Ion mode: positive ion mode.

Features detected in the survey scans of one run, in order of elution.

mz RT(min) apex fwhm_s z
712.673 16.88 2.3e1 6 -
834.734 16.88 1.0e1 5 -
637.622 16.89 7.0e1 5 -
647.621 16.89 6.2e1 7 -
663.651 16.89 5.5e1 12 -
706.710 16.89 4.6e1 9 -
538.160 16.89 3.6e1 6 -
509.487 16.89 3.1e1 4 -
197.976 16.89 2.1e1 13 -
186.148 16.89 1.9e1 6 -
633.602 16.90 7.2e1 6 -
628.572 16.90 6.8e1 4 -
690.681 16.90 6.3e1 10 -
600.547 16.90 6.0e1 5 -
581.575 16.90 5.9e1 5 -
525.512 16.90 4.8e1 10 -
487.367 16.90 4.6e1 8 -
547.484 16.90 4.4e1 5 -
689.653 16.90 3.7e1 9 -
669.611 16.90 3.4e1 3 -
171.143 16.90 1.1e1 3 -
627.570 16.90 5.1e1 5 -
680.689 16.90 4.9e1 5 -
696.643 16.90 4.2e1 7 -
469.917 16.90 3.8e1 9 -
482.466 16.90 3.3e1 4 -
542.442 16.90 1.8e1 5 -
621.608 16.91 6.8e1 6 -
535.500 16.91 5.9e1 4 -
498.489 16.91 4.2e1 9 -
566.881 16.91 4.2e1 3 -
407.320 16.91 1.9e1 5 -
652.665 16.92 5.7e1 3 -
573.495 16.92 4.3e1 6 -
651.667 16.92 4.2e1 4 -
518.466 16.92 3.7e1 7 -
702.865 16.92 3.1e1 4 -
838.826 16.92 2.8e1 11 -
537.905 16.92 2.3e1 5 -
645.584 16.93 5.5e1 6 -
586.517 16.93 5.0e1 5 -
691.650 16.93 5.0e1 4 -
720.714 16.93 3.9e1 7 -
585.512 16.93 3.5e1 5 -
685.624 16.93 3.0e1 5 -
483.457 16.93 2.0e1 9 -
327.247 16.93 1.9e1 8 -
597.472 16.93 1.6e1 3 -
614.554 16.94 6.8e1 17 -
659.613 16.94 5.0e1 5 -
601.544 16.94 4.9e1 5 -
657.592 16.94 4.6e1 4 -
514.526 16.94 3.7e1 10 -
584.510 16.94 3.0e1 6 -
760.729 16.94 2.7e1 6 -
505.452 16.94 2.3e1 3 -
486.502 16.94 2.2e1 9 -
504.447 16.94 2.0e1 5 -
766.723 16.94 1.7e1 6 -
170.097 16.94 1.6e1 4 -
587.523 16.95 5.0e1 31 -
673.617 16.95 4.3e1 10 -
555.551 16.95 3.5e1 3 -
450.407 16.95 1.3e1 6 -
494.467 16.95 4.2e1 5 -
634.866 16.95 3.8e1 4 -
712.653 16.95 3.4e1 6 -
528.540 16.95 3.0e1 7 -
717.720 16.95 2.8e1 5 -
746.752 16.95 2.5e1 4 -
586.529 16.96 4.6e1 6 -
500.498 16.96 3.2e1 4 -
102.090 16.96 2.6e1 10 -
716.700 16.97 4.1e1 13 -
738.660 16.97 2.3e1 3 -
452.408 16.97 1.9e1 5 -
666.818 16.97 1.7e1 5 -
510.504 16.98 5.8e1 5 -
573.504 16.98 3.8e1 4 -
679.689 16.98 3.6e1 5 -
661.633 16.99 5.4e1 13 -
558.502 16.99 3.9e1 5 -
469.924 16.99 3.0e1 3 -
497.482 16.99 2.4e1 5 -
516.441 16.99 1.6e1 4 -
698.657 17.00 6.3e1 4 -
489.413 17.00 1.5e1 4 -
697.653 17.01 5.0e1 4 -
665.553 17.01 3.3e1 4 -
559.497 17.01 3.2e1 5 -
193.156 17.01 2.9e1 3 -
597.616 17.02 4.4e1 3 -
729.702 17.02 2.2e1 4 -
450.402 17.02 1.7e1 2 -
583.878 17.02 1.1e1 5 -
572.507 17.03 6.4e1 4 -
663.660 17.03 6.1e1 6 -
512.505 17.03 5.3e1 2 -
584.614 17.03 3.4e1 4 -
495.462 17.03 1.9e1 6 -
581.579 17.04 7.2e1 6 -
656.610 17.04 6.8e1 3 -
642.589 17.04 6.6e1 4 -
692.686 17.04 6.5e1 4 -
544.475 17.04 3.3e1 3 -
530.842 17.04 3.0e1 6 -
762.762 17.04 1.7e1 4 -
528.448 17.05 2.6e1 4 -
537.510 17.06 6.1e1 12 -
561.509 17.06 5.7e1 7 -
569.572 17.06 5.2e1 11 -
570.594 17.06 5.2e1 4 -
682.638 17.06 5.2e1 3 -
532.469 17.06 4.9e1 6 -
146.982 17.06 4.0e1 6 -
653.671 17.06 3.6e1 4 -
693.719 17.06 3.2e1 4 -
738.705 17.06 3.0e1 4 -
639.545 17.06 3.0e1 6 -
647.608 17.06 7.3e1 3 -
615.555 17.06 6.1e1 10 -
667.683 17.06 4.1e1 2 -
728.709 17.06 3.7e1 4 -
497.474 17.06 3.3e1 6 -
619.445 17.06 3.1e1 6 -
802.797 17.06 2.8e1 5 -
217.104 17.06 1.5e1 4 -
702.674 17.07 6.0e1 3 -
699.642 17.07 5.4e1 5 -
583.580 17.07 4.9e1 4 -
598.525 17.07 4.7e1 7 -
719.708 17.07 3.5e1 5 -
757.710 17.07 2.8e1 4 -
673.886 17.07 2.3e1 8 -
551.528 17.08 7.0e1 14 -
586.526 17.08 6.8e1 7 -
520.485 17.08 6.6e1 4 -
645.603 17.08 6.5e1 10 -
708.692 17.08 6.0e1 4 -
714.675 17.08 5.8e1 11 -
671.603 17.08 5.3e1 4 -
573.510 17.08 4.3e1 3 -
744.712 17.08 4.1e1 3 -
715.653 17.08 3.7e1 3 -
507.455 17.08 3.5e1 4 -
500.507 17.08 2.9e1 6 -
906.811 17.08 2.7e1 5 -
391.280 17.08 2.2e1 4 -
170.096 17.08 1.6e1 6 -
663.649 17.09 6.7e1 11 -
659.621 17.09 6.7e1 6 -
700.659 17.09 6.1e1 19 -
691.682 17.09 4.3e1 6 -
545.472 17.09 3.9e1 8 -
722.759 17.09 2.9e1 5 -
411.343 17.09 2.7e1 5 -
549.504 17.10 6.2e1 9 -
508.484 17.10 6.2e1 10 -
698.644 17.10 5.2e1 6 -
712.655 17.10 4.8e1 6 -
326.875 17.10 3.2e1 13 -
486.497 17.10 3.0e1 7 -
513.522 17.10 2.7e1 5 -
454.437 17.10 2.4e1 6 -
147.934 17.10 2.2e1 12 -
938.751 17.10 2.2e1 6 -
294.935 17.10 1.6e1 5 -
661.636 17.11 7.1e1 5 -
547.490 17.11 5.4e1 12 -
498.500 17.11 5.4e1 16 -
469.925 17.11 5.1e1 6 -
401.939 17.11 3.8e1 10 -
516.443 17.11 2.7e1 4 -
818.771 17.11 1.6e1 4 -
657.599 17.12 7.1e1 6 -
702.852 17.12 5.5e1 4 -
696.652 17.12 5.1e1 7 -
544.481 17.12 4.2e1 7 -
497.483 17.12 3.1e1 6 -
464.412 17.12 2.4e1 3 -
537.513 17.12 5.7e1 2 -
558.500 17.12 5.1e1 4 -
640.559 17.12 4.9e1 5 -
685.643 17.12 3.9e1 10 -
557.461 17.12 2.8e1 4 -
452.406 17.12 2.7e1 5 -
476.415 17.12 2.2e1 4 -
643.580 17.13 6.4e1 14 -
629.576 17.13 6.2e1 5 -
525.503 17.13 5.7e1 7 -
492.445 17.13 4.3e1 7 -
422.345 17.13 4.2e1 5 -
585.493 17.13 3.5e1 4 -
742.699 17.13 3.0e1 3 -
170.092 17.13 1.6e1 7 -
467.432 17.13 1.6e1 6 -
553.542 17.14 7.3e1 18 -
673.629 17.14 7.1e1 9 -
399.307 17.14 7.0e1 5 -
698.656 17.14 6.2e1 11 -
